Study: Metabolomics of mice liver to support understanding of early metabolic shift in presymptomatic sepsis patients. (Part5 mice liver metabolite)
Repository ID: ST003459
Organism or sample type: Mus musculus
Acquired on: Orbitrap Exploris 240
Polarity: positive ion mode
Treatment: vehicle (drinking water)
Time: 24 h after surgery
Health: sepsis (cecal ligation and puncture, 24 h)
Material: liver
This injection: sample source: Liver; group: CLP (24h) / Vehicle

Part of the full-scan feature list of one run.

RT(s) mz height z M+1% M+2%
742 482.405 3.3e5 - - -
742 598.453 2.2e5 1 39 -
742 422.348 1.1e5 - - -
742 579.361 8.7e4 - - -
743 309.240 8.7e4 - - -
744 369.240 1.2e5 - - -
744 331.284 4.9e5 1 20 -
744 438.379 2.7e5 - - -
744 439.378 2.4e5 - - -
744 385.379 2.2e5 - - -
744 691.350 1.1e5 - - -
745 313.274 4.3e5 1 21 -
745 479.371 3.5e5 - - -
745 289.274 3.2e5 - - -
746 350.947 8.9e4 - - -
746 554.428 2.3e5 - - -
746 427.303 2.0e5 - - -
746 377.326 1.1e5 - - -
746 422.348 1.0e5 - - -
747 394.353 1.8e5 - - -
748 350.327 1.8e5 - - -
749 333.300 2.4e5 - - -
750 348.275 2.3e5 - - -
750 189.112 8.9e4 - - -
751 510.400 2.0e5 - - -
757 716.552 1.1e5 - - -
757 557.348 9.7e4 - - -
757 296.899 9.0e4 - - -
759 87.085 1.5e5 - - -
761 485.811 6.8e5 - - -
761 672.526 2.1e5 1 38 -
761 807.572 1.4e5 - - -
762 628.499 3.0e5 1 43 -
762 535.335 9.3e4 - - -
763 804.489 1.1e5 - - -
763 175.090 9.2e4 - - -
763 277.180 9.1e4 - - -
765 584.473 4.0e5 1 29 -
767 285.221 1.1e5 - - -
767 540.447 4.0e5 - - -
769 541.450 1.5e5 - - -
769 285.298 9.1e4 - - -
771 445.120 9.7e4 - - -
773 496.421 4.7e5 1 29 -
774 452.395 3.4e5 1 29 -
775 503.822 8.1e5 - - -
775 471.796 4.6e5 - - -
775 470.812 3.5e5 - - -
775 507.793 2.5e5 - - -
775 304.261 2.6e5 - - -
775 139.075 8.7e4 - - -
776 672.526 1.1e5 - - -
777 408.368 1.5e5 - - -
779 806.569 2.6e5 - - -
779 491.309 9.5e4 - - -
779 84.044 8.8e4 - - -
780 379.263 2.0e5 - - -
780 357.281 1.5e5 - - -
780 557.348 1.0e5 - - -
780 85.101 9.4e4 - - -
780 144.983 8.9e4 - - -
781 683.543 6.7e5 1 43 -
781 239.237 4.2e5 - - -
781 374.307 3.3e5 1 23 -
781 388.323 1.7e5 - - -
781 818.606 1.0e5 - - -
781 282.883 1.0e5 - - -
781 595.372 8.6e4 - - -
781 393.278 1.5e5 - - -
781 257.247 1.2e5 - - -
781 373.311 1.0e5 - - -
782 362.326 5.8e5 1 21 -
782 694.496 8.6e4 - - -
782 584.473 2.4e5 1 29 -
782 364.834 8.9e4 - - -
783 469.296 8.7e4 - - -
784 270.279 1.2e5 - - -
786 540.447 2.3e5 1 34 -
787 672.526 1.3e5 - - -
788 503.822 1.0e6 - - -
788 471.796 4.9e5 - - -
788 470.812 4.0e5 - - -
788 507.793 2.5e5 - - -
788 521.772 2.3e5 - - -
790 496.421 2.8e5 1 27 -
790 628.499 2.1e5 - - -
790 619.527 8.7e4 - - -
792 294.920 3.1e5 - - -
792 557.348 1.0e5 - - -
792 408.368 9.0e4 - - -
794 135.117 9.6e4 - - -
794 119.086 9.1e4 - - -
797 503.822 3.4e5 - - -
797 540.447 2.8e5 - - -
797 584.473 2.2e5 1 38 -
797 181.987 1.0e5 - - -
800 541.450 9.4e4 - - -
802 346.274 1.4e5 - - -
804 496.421 2.6e5 1 37 -
804 612.468 1.0e5 - - -
804 452.395 2.3e5 1 29 -
805 87.083 5.1e5 - - -
809 568.442 1.1e5 - - -
811 408.368 1.0e5 - - -
812 427.392 2.1e5 - - -
813 471.796 1.8e5 - - -
813 303.289 1.5e5 - - -
816 524.415 1.1e5 - - -
821 366.373 2.3e5 - - -
823 471.796 8.8e4 - - -
823 672.525 1.2e5 - - -
823 480.390 9.4e4 - - -
825 379.282 9.0e4 - - -
826 628.499 1.5e5 1 45 -
826 340.394 1.3e5 - - -
830 471.796 9.5e4 - - -
831 584.473 2.3e5 1 36 -
834 540.447 2.7e5 1 32 -
834 308.295 9.8e4 - - -
835 804.488 1.0e5 - - -
838 496.421 2.6e5 1 31 -
838 513.322 9.5e4 - - -
842 452.395 2.7e5 1 29 -
844 303.289 2.4e5 - - -
844 408.368 1.9e5 - - -
845 471.796 9.8e5 - - -
845 470.812 8.5e5 - - -
845 294.920 5.5e5 - - -
845 507.793 3.9e5 - - -
845 521.773 3.4e5 - - -
845 469.800 2.3e5 - - -
845 502.840 1.6e5 - - -
845 391.342 9.0e4 - - -
845 719.703 8.6e4 - - -
846 649.303 3.1e5 - - -
846 655.262 1.7e5 - - -
846 364.342 1.6e5 - - -
847 347.315 1.4e5 - - -
847 518.369 1.1e5 - - -
849 654.259 5.5e5 - - -
849 670.233 2.5e5 - - -
849 297.279 1.6e5 - - -
853 548.452 1.8e5 1 37 -
854 810.601 9.0e4 - - -
854 650.307 9.1e4 - - -
855 564.359 9.4e4 - - -
856 632.277 2.7e5 - - -
856 671.236 8.9e4 - - -
857 471.796 7.9e5 - - -
857 470.812 7.3e5 - - -
857 507.794 4.3e5 - - -
857 481.817 2.3e5 - - -
858 511.327 8.7e4 - - -
859 369.384 9.7e4 - - -
863 229.143 1.0e5 - - -
864 475.173 8.7e4 - - -
865 87.082 6.3e5 - - -
865 521.829 9.4e4 - - -
865 315.134 8.7e4 - - -
867 356.279 1.5e5 - - -
871 631.392 9.2e4 - - -
871 277.180 8.7e4 - - -
871 121.101 8.6e4 - - -
877 189.112 9.8e4 - - -
878 364.834 8.8e4 - - -
879 313.330 6.4e5 1 14 -
880 334.308 1.2e5 - - -
888 485.811 1.1e6 - - -
888 503.822 6.2e5 - - -
888 471.796 3.4e5 - - -
890 470.812 3.0e5 - - -
890 412.378 2.5e5 - - -
894 362.298 1.5e5 2 65 -
894 628.195 2.9e5 - - -
